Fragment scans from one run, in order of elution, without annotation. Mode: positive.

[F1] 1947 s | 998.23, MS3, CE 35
mz = [323.063,434.330,550.525,630.775,707.056,788.954,795.373,803.988,804.696,852.829,891.766,892.709,900.960,901.660,925.946,949.921,955.226,980.038,980.779,983.891,984.680,989.681]
RelativeIntensity = [43,40,45,93,89,49,109,733,307,54,79,69,830,1000,47,152,43,103,69,112,44,95]

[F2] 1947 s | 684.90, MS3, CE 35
mz = [421.257,452.146,470.043,509.279,523.193,550.380,558.017,567.215,567.844,606.508,608.145,617.149,618.668,628.763,646.358,675.362]
RelativeIntensity = [111,39,1000,365,232,91,108,900,38,99,221,180,58,252,65,73]

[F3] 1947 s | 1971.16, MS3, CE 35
mz = [1438.590,1471.371,1748.520,1823.448,1849.186,1849.997,1854.480,1868.447,1878.537,1885.031,1890.069,1899.756,1913.219,1917.390,1918.872,1922.907,1926.400,1938.690,1944.228,1944.961,1946.294,1951.797]
RelativeIntensity = [56,50,27,1000,241,112,66,346,37,51,80,116,43,211,133,165,395,155,67,44,305,32]

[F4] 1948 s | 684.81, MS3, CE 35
mz = [280.333,315.005,421.331,434.325,469.932,470.680,479.492,518.565,550.358,557.904,567.000,574.266,606.378,607.871,617.464,622.665,628.817,654.419,655.058,661.197,665.837,673.220]
RelativeIntensity = [68,58,437,375,1000,53,60,368,239,370,600,119,231,69,252,191,328,127,105,211,66,183]

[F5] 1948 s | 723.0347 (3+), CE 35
mz = [617.130,660.178,665.898,678.790,684.981,821.753,934.188,934.875,998.278,999.066,1026.927,1849.362,1853.919,1933.891,1942.262,1944.338,1947.267,1950.384,1956.258,1969.655,1979.916,1983.076]
RelativeIntensity = [96,112,511,98,1000,551,572,194,994,187,377,121,141,128,159,205,206,743,246,122,155,570]

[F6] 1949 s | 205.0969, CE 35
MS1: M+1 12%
mz = [188.111]
RelativeIntensity = [1000]

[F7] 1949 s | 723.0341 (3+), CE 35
mz = [659.957,665.743,666.731,678.953,684.819,821.580,933.995,934.656,998.053,998.794,1026.747,1795.550,1852.604,1887.437,1891.830,1971.564,1976.838,1979.947,1988.453,1994.458,1995.285,1997.330]
RelativeIntensity = [90,376,88,152,1000,459,535,182,949,175,280,136,87,136,146,357,273,350,220,113,270,284]

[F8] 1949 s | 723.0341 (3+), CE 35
mz = [518.791,623.090,665.650,666.334,685.069,821.730,934.267,935.189,998.394,999.687,1027.005,1834.211,1863.244,1935.684,1957.084,1962.194,1972.518,1982.442,1990.727,1994.840,1995.534,1998.205]
RelativeIntensity = [44,117,110,100,1000,320,273,155,607,39,181,49,69,48,205,756,634,128,78,76,236,507]

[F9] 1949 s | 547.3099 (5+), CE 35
mz = [408.273,432.557,447.074,457.026,479.521,481.129,505.399,512.024,576.666,592.334,600.952,608.976,616.833,621.750,641.014,655.443,715.551,724.906,767.383,1930.977,1957.204,1992.474]
RelativeIntensity = [137,122,260,389,868,196,147,1000,154,222,121,152,102,102,293,458,137,303,117,907,475,672]

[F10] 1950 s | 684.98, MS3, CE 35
mz = [372.822,373.493,407.008,421.360,463.689,469.987,504.594,509.463,518.796,550.498,557.824,566.844,567.510,576.830,606.716,615.857,617.453,628.848,654.986,660.152,661.058,661.748]
RelativeIntensity = [245,134,36,75,46,1000,664,188,57,289,60,595,162,133,223,178,197,307,198,256,729,357]

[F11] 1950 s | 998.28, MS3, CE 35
mz = [691.840,707.089,755.477,769.503,785.598,788.563,795.215,798.646,804.196,850.027,852.632,856.896,892.742,900.937,901.646,903.995,933.688,949.906,963.476,976.651,980.695,984.238]
RelativeIntensity = [67,232,75,149,63,69,70,48,1000,75,88,77,79,729,516,56,130,150,82,84,48,138]

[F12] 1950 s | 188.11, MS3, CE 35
mz = [144.028,145.989,170.046]
RelativeIntensity = [92,1000,31]

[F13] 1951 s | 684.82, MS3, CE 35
mz = [296.886,308.739,372.862,407.885,421.270,434.076,469.940,504.204,509.379,518.318,545.966,558.006,566.968,580.579,603.521,607.131,617.222,628.694,629.924,655.092,661.180,672.967]
RelativeIntensity = [82,77,135,76,373,71,388,54,66,540,104,281,303,84,60,177,234,236,54,114,1000,152]

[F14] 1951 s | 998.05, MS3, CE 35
mz = [354.170,425.568,550.547,616.757,768.749,770.477,794.229,804.043,804.749,894.333,901.211,926.187,953.846,962.565,963.754]
RelativeIntensity = [29,252,85,30,70,88,73,453,31,73,1000,33,102,44,51]

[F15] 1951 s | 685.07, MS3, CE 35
mz = [323.223,372.824,382.289,421.596,434.209,470.154,518.589,531.551,533.262,540.450,558.152,566.993,568.497,606.602,615.377,628.748,654.753,656.005,660.014,661.345,672.993]
RelativeIntensity = [40,190,20,132,130,207,388,83,88,130,208,114,57,459,63,271,104,60,33,1000,174]

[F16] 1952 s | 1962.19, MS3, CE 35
mz = [1748.622,1815.117,1838.950,1854.724,1861.732,1864.020,1874.772,1879.017,1889.294,1891.683,1892.797,1907.173,1915.228,1922.166,1923.188,1943.474,1948.271,1950.050,1954.522,1956.173,1956.957]
RelativeIntensity = [22,29,28,83,23,532,524,43,115,88,108,39,60,314,59,114,598,24,200,1000,59]

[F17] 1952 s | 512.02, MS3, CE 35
mz = [199.185,209.070,226.788,252.166,473.563,480.230,482.920]
RelativeIntensity = [507,413,504,129,756,318,1000]

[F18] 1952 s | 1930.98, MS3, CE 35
mz = [1533.670,1557.911,1739.405,1786.518,1814.739,1833.115,1853.655,1864.739,1867.206,1874.368,1878.897,1889.088,1902.405,1912.723,1924.304,1926.000,1926.938,1928.256]
RelativeIntensity = [25,26,93,28,81,35,32,29,25,372,303,1000,31,24,230,114,26,20]

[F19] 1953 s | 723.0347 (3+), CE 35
mz = [623.107,665.931,684.956,821.533,822.264,934.450,998.296,999.156,1026.947,1737.222,1848.695,1849.667,1887.558,1945.086,1956.721,1969.751,1971.436,1978.554,1984.038,1988.971,1993.151,1999.122]
RelativeIntensity = [99,240,1000,318,139,334,586,78,410,101,565,79,472,231,431,665,260,625,424,196,168,833]

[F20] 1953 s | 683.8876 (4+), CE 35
mz = [511.924,544.352,576.697,592.525,609.099,616.868,641.097,641.782,655.270,673.785,725.237,757.461,789.849,815.862,821.972,864.110,873.626,909.571,912.780,1899.112,1987.560,1993.425]
RelativeIntensity = [172,232,300,203,518,129,277,125,256,142,406,209,231,235,101,128,1000,123,99,393,252,107]

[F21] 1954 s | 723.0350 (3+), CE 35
mz = [354.338,623.116,659.639,665.808,678.914,684.797,757.113,821.475,822.132,934.119,989.381,998.141,1017.757,1026.761,1825.235,1943.748,1961.101,1966.279,1975.029,1975.947,1987.365,1997.218]
RelativeIntensity = [31,94,68,261,90,1000,33,420,54,457,34,818,31,335,35,61,51,53,183,179,503,36]

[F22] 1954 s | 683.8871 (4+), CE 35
mz = [511.823,544.206,568.520,576.727,592.742,608.964,641.054,641.702,655.542,724.826,725.453,757.396,789.950,815.769,822.170,864.379,873.200,873.823,1968.881,1979.105,1987.870,1998.412]
RelativeIntensity = [161,323,165,465,198,447,157,225,444,230,348,248,272,221,320,205,297,1000,211,167,164,374]

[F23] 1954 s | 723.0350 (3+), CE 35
mz = [526.284,623.093,665.992,679.287,684.990,685.954,711.689,821.698,934.297,935.134,998.370,999.154,1017.971,1026.786,1027.501,1851.341,1859.499,1894.013,1941.608,1952.902,1955.787,1988.988]
RelativeIntensity = [36,81,386,90,1000,44,36,446,469,111,746,175,75,266,93,39,63,84,86,106,35,415]

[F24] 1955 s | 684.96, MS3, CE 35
mz = [204.328,217.074,373.071,398.778,421.412,460.917,463.428,470.114,482.649,483.473,504.998,509.353,518.649,557.912,567.137,599.230,606.389,607.198,615.468,628.883,661.397,673.523]
RelativeIntensity = [83,82,265,87,180,104,81,446,117,82,125,136,770,345,275,77,88,134,131,1000,471,309]

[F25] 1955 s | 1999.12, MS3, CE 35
mz = [1770.538,1817.357,1836.366,1849.809,1884.511,1915.793,1927.839,1930.193,1954.825,1957.956,1965.531,1972.042,1974.237,1975.735,1979.913,1981.260,1983.418,1987.145,1988.164,1990.244,1992.655,1996.015]
RelativeIntensity = [928,244,332,335,304,380,267,1000,216,317,207,292,606,682,620,480,696,191,206,621,805,234]

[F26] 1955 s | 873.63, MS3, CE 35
mz = [502.057,622.200,692.630,706.106,711.527,725.625,737.920,744.217,757.508,776.509,790.253,791.722,792.431,803.062,808.912,822.404,831.932,835.421,839.152,841.449,843.855,862.349]
RelativeIntensity = [402,163,740,424,255,152,282,962,495,632,380,143,143,923,1000,288,359,744,293,717,249,178]

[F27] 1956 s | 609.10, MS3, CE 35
mz = [226.075,227.203,244.070,341.415,420.463,425.852,441.122,448.527,486.681,495.463,512.104,517.437,538.452,544.266,560.429,570.646,575.304,576.694,577.366,597.559]
RelativeIntensity = [31,51,66,59,49,43,227,30,66,278,373,29,265,400,433,1000,109,320,276,357]

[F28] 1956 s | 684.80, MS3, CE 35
mz = [194.956,323.214,340.240,363.249,421.444,434.234,455.839,469.865,481.010,482.154,500.474,518.343,539.940,550.450,552.802,557.842,566.936,623.118,628.744,661.254,665.875,680.381]
RelativeIntensity = [117,106,148,140,476,277,191,605,47,41,261,985,95,309,44,680,567,73,455,1000,250,101]

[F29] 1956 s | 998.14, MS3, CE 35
mz = [575.585,699.557,721.613,744.068,769.402,804.242,852.641,892.357,898.464,901.025,901.736,903.659]
RelativeIntensity = [52,61,59,79,85,267,108,35,90,1000,224,26]

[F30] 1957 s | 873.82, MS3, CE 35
mz = [356.372,453.249,621.123,646.111,661.382,669.899,679.635,744.217,757.395,760.523,770.925,776.796,790.311,793.745,802.659,803.334,808.627,822.560,829.206,835.631,841.327,859.734]
RelativeIntensity = [194,146,116,179,145,243,533,170,188,255,553,226,266,130,200,398,1000,362,201,522,619,298]

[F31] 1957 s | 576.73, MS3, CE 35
mz = [209.243,307.688,356.230,474.138,495.475,506.033,512.408,516.226,527.912,532.719,538.685,544.526]
RelativeIntensity = [72,258,202,174,170,108,22,63,74,186,1000,272]

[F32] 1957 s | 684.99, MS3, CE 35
mz = [350.291,386.170,421.544,434.115,455.805,460.792,470.060,483.066,519.081,532.074,540.395,550.429,557.925,558.531,567.031,567.664,580.923,606.953,607.900,629.078,648.526,661.387]
RelativeIntensity = [77,81,411,137,101,165,1000,92,257,126,70,112,291,215,167,107,89,270,104,570,126,669]

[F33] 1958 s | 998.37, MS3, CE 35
mz = [432.204,437.333,707.314,789.439,803.913,804.560,852.659,892.338,901.291,902.222,904.969,934.504,938.622,950.084,963.368,984.228,989.254]
RelativeIntensity = [27,32,59,29,158,123,34,196,1000,39,25,22,25,154,39,29,23]

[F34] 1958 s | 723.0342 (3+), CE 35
mz = [623.369,665.853,684.996,686.297,821.653,822.577,934.267,935.192,998.293,999.079,1026.562,1027.306,1935.280,1941.754,1947.184,1956.406,1958.463,1969.220,1982.154,1991.275,1998.230,1999.098]
RelativeIntensity = [57,165,922,51,290,55,281,104,455,100,137,138,413,245,140,168,178,67,1000,56,486,249]

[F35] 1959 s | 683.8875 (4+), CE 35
mz = [511.835,544.143,576.547,592.330,608.998,641.174,655.486,673.523,725.126,757.322,789.944,815.726,864.492,873.664,909.658,1863.200,1868.631,1954.930,1966.950,1972.172,1972.984,1993.773]
RelativeIntensity = [192,277,294,137,309,177,167,79,585,168,268,91,141,1000,80,103,129,381,157,484,89,424]

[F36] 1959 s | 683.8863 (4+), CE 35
mz = [511.899,544.277,576.689,592.579,608.988,616.928,641.346,655.364,673.826,725.263,757.599,789.878,815.895,822.391,864.487,873.692,1861.534,1893.090,1964.007,1968.472,1988.763,1994.846]
RelativeIntensity = [270,209,239,147,161,165,215,160,121,478,292,163,188,147,119,1000,257,228,180,115,481,256]

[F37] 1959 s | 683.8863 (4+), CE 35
mz = [511.854,544.066,576.677,592.376,608.913,641.249,655.297,724.981,757.346,767.013,789.788,822.024,864.370,873.418,909.584,1879.986,1898.618,1963.772,1969.337,1982.502,1989.076,1999.591]
RelativeIntensity = [155,294,401,168,264,283,156,420,191,92,227,98,126,1000,122,207,144,179,182,545,116,148]

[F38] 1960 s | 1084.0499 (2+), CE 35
mz = [550.386,929.848,938.610,998.296,999.991,1000.707,1026.537,1027.156,1035.588,1132.538,1229.628,1326.627,1512.857,1513.871,1617.753,1618.879,1641.931,1642.960,1829.012,1965.356,1990.689,1994.234]
RelativeIntensity = [519,510,307,960,459,471,547,504,396,541,424,320,1000,551,917,606,674,315,381,779,991,274]

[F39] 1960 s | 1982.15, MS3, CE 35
mz = [1681.991,1798.737,1824.524,1863.441,1873.019,1876.073,1879.421,1892.347,1896.820,1906.873,1915.062,1917.074,1938.176,1942.730,1956.329,1960.524,1969.949,1972.505,1973.106,1974.339,1977.665,1978.771]
RelativeIntensity = [72,77,403,49,65,69,192,86,155,123,71,58,45,426,121,50,313,118,42,77,1000,691]

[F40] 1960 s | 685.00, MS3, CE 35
mz = [385.795,408.551,421.336,421.970,456.252,470.105,509.452,518.499,519.106,522.268,550.403,558.099,567.271,606.451,616.806,617.420,623.379,629.000,654.913,660.111,661.384,673.654]
RelativeIntensity = [135,99,316,132,112,1000,90,648,156,102,146,240,211,203,381,163,98,880,131,102,850,140]

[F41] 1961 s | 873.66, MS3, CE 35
mz = [367.198,421.556,586.561,640.695,646.154,647.517,687.290,692.439,706.247,731.915,738.826,744.265,757.382,771.210,776.852,803.043,808.658,834.961,835.793,841.151,841.806,845.668]
RelativeIntensity = [83,49,113,119,154,122,162,65,221,177,333,642,734,178,108,426,462,1000,634,577,332,200]

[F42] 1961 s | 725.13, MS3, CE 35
mz = [349.229,390.640,446.648,552.820,576.822,615.978,641.502,644.028,660.177,660.967,673.936,680.183,686.970,706.960,710.013,716.847]
RelativeIntensity = [56,236,300,187,344,89,184,1000,489,920,249,207,763,60,418,131]

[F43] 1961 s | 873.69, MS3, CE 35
mz = [404.897,501.784,650.869,660.653,724.234,725.290,738.045,743.824,757.153,771.258,776.800,793.517,803.114,808.712,811.311,822.087,835.187,840.748,841.623,844.640,854.322,855.881]
RelativeIntensity = [126,151,391,252,275,142,52,571,242,58,183,280,526,283,185,775,1000,167,511,74,146,55]

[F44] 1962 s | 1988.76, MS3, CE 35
mz = [1008.608,1860.814,1864.546,1868.271,1869.118,1907.723,1913.921,1922.753,1952.135,1958.697,1960.572,1961.918,1963.617,1964.919,1971.022,1971.756,1974.641,1975.810,1981.623,1983.324,1984.110,1985.675]
RelativeIntensity = [55,529,56,58,1000,109,247,191,948,89,359,463,226,74,515,149,197,72,62,166,198,112]

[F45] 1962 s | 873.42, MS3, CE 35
mz = [349.354,453.403,608.582,692.571,705.557,725.014,727.540,742.463,743.971,760.094,770.612,784.282,789.652,790.807,792.192,802.911,808.808,821.934,823.500,835.402,840.716,844.093]
RelativeIntensity = [379,125,135,211,282,362,177,179,217,245,134,235,1000,232,294,139,316,248,141,378,375,466]

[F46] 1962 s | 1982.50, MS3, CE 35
mz = [1691.905,1764.703,1789.340,1799.612,1848.351,1852.279,1871.447,1882.975,1889.505,1900.163,1914.713,1916.338,1917.496,1925.251,1936.736,1939.213,1940.492,1956.726,1967.856,1975.958,1977.511,1979.183]
RelativeIntensity = [47,32,65,43,1000,54,78,124,81,78,467,135,118,60,46,91,32,134,310,357,144,182]

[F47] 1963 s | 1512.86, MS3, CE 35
mz = [557.249,622.632,676.255,723.630,832.877,1132.732,1191.049,1286.045,1301.725,1318.859,1468.536,1469.249,1477.908,1495.629]
RelativeIntensity = [446,398,300,693,615,1000,490,172,703,844,694,472,556,446]

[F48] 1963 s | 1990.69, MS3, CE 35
mz = [1749.693,1798.895,1818.773,1823.314,1878.909,1886.284,1924.471,1927.600,1943.827,1944.896,1958.929,1959.605,1961.374,1962.321,1967.858,1974.333,1977.718,1980.032,1986.833,1988.213,1989.152]
RelativeIntensity = [99,71,483,26,43,1000,229,59,27,290,77,28,77,104,28,51,23,136,59,525,157]

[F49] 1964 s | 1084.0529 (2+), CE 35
mz = [938.623,998.322,1000.193,1026.713,1027.650,1035.675,1132.704,1229.610,1424.702,1512.925,1617.789,1618.728,1641.863,1911.621,1919.510,1928.552,1940.118,1942.687,1958.511,1964.125,1970.386,1998.024]
RelativeIntensity = [178,345,424,315,172,201,152,152,159,547,169,163,272,695,246,226,260,251,229,641,499,1000]

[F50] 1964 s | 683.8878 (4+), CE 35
mz = [511.905,544.185,568.558,576.560,592.437,609.039,616.837,641.294,655.354,673.704,725.062,757.335,790.251,822.373,864.252,873.574,913.077,1876.617,1897.086,1915.472,1981.916,1997.750]
RelativeIntensity = [160,359,124,281,218,392,99,256,133,98,358,187,129,123,140,1000,104,147,630,389,88,167]

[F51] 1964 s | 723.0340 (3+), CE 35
mz = [623.322,659.760,666.156,679.564,685.117,821.754,822.529,934.368,935.098,997.985,998.847,1026.902,1027.739,1796.997,1891.144,1892.721,1905.989,1917.285,1943.545,1949.043,1954.969,1997.771]
RelativeIntensity = [112,58,280,52,1000,285,100,399,147,197,597,219,56,46,121,413,78,132,41,43,46,63]

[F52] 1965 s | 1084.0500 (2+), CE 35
mz = [526.348,550.389,901.032,929.713,998.163,1000.142,1026.537,1035.607,1132.531,1229.745,1326.665,1423.630,1512.820,1513.899,1617.708,1618.800,1641.829,1642.924,1895.365,1981.734,1992.346,1997.306]
RelativeIntensity = [131,206,144,159,477,608,403,190,170,132,180,148,397,133,506,162,402,132,228,1000,458,142]

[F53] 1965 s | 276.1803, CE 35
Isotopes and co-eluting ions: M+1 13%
mz = [84.951,102.895,114.926,132.852,144.174,145.054,199.075,217.081,259.117]
RelativeIntensity = [276,77,104,74,101,337,107,1000,31]

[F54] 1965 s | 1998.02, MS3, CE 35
mz = [1723.088,1814.962,1855.742,1873.261,1883.820,1887.394,1892.140,1925.638,1926.910,1944.506,1948.250,1969.921,1970.790,1981.284,1990.011,1995.478]
RelativeIntensity = [35,28,36,389,52,37,52,129,33,426,33,1000,29,76,180,33]

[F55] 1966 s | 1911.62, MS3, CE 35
mz = [1567.199,1597.444,1617.661,1688.242,1700.161,1743.322,1767.066,1773.177,1782.485,1808.881,1825.171,1852.422,1856.769,1857.445,1861.914,1872.564,1884.107,1884.707,1888.115,1889.357,1891.894,1900.812]
RelativeIntensity = [108,39,149,363,164,91,304,39,35,58,35,23,97,25,1000,71,184,67,155,25,67,92]

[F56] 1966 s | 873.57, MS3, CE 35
mz = [543.562,548.081,608.828,639.037,705.479,708.386,711.532,715.647,733.844,744.371,746.749,760.236,770.796,776.648,790.207,793.709,799.828,808.826,834.806,835.763,841.329,854.781]
RelativeIntensity = [163,175,310,164,166,307,726,179,402,1000,163,392,402,580,323,306,360,716,936,625,617,264]

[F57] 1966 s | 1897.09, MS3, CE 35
mz = [1005.977,1606.323,1711.874,1749.889,1775.372,1782.566,1785.862,1792.064,1792.997,1809.972,1812.549,1815.834,1818.085,1824.100,1828.152,1850.712,1865.163,1868.720,1874.134,1875.651,1885.976,1887.475]
RelativeIntensity = [154,28,67,29,61,32,749,36,850,1000,51,75,323,77,36,117,36,38,30,39,80,53]

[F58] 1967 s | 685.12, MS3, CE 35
mz = [321.703,337.644,421.492,422.531,434.621,456.522,470.032,471.005,504.866,509.262,518.456,519.441,522.424,550.463,558.093,567.227,606.486,629.066,642.562,655.394,660.109,661.495]
RelativeIntensity = [51,119,433,147,146,47,1000,145,46,92,827,122,53,135,391,383,49,410,80,230,49,810]

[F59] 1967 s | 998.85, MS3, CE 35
mz = [504.361,594.216,706.970,755.491,769.327,788.144,795.588,804.248,805.187,852.568,853.176,886.922,893.064,901.322,902.223,902.997,949.903,953.407,955.365,964.662,981.301,984.334]
RelativeIntensity = [28,30,36,29,50,33,37,383,209,44,44,52,52,1000,134,33,57,31,38,30,36,90]

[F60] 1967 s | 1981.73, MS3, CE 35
mz = [1584.478,1802.813,1829.435,1850.164,1862.180,1880.128,1884.429,1897.618,1906.449,1911.160,1917.530,1919.194,1930.631,1933.605,1941.440,1949.247,1950.369,1951.311,1975.430]
RelativeIntensity = [26,30,42,23,23,40,111,45,69,26,92,528,52,45,32,1000,56,312,28]

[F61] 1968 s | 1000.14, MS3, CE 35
mz = [382.444,411.545,526.475,607.747,659.636,770.509,846.259,951.647,965.590,982.566]
RelativeIntensity = [117,381,240,287,363,535,955,1000,97,228]

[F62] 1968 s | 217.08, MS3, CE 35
mz = [84.989,88.555,96.530,102.908,114.913,132.954,144.994,174.801,199.047]
RelativeIntensity = [355,58,69,136,552,583,1000,34,573]

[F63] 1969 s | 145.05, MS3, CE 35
mz = [84.942]
RelativeIntensity = [1000]

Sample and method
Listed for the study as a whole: food metagenome, blank sample
MS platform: LTQ-FT (Thermo Fisher Scientific)
This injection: food: Pork sausage Vienna; organism: food metagenome
Title: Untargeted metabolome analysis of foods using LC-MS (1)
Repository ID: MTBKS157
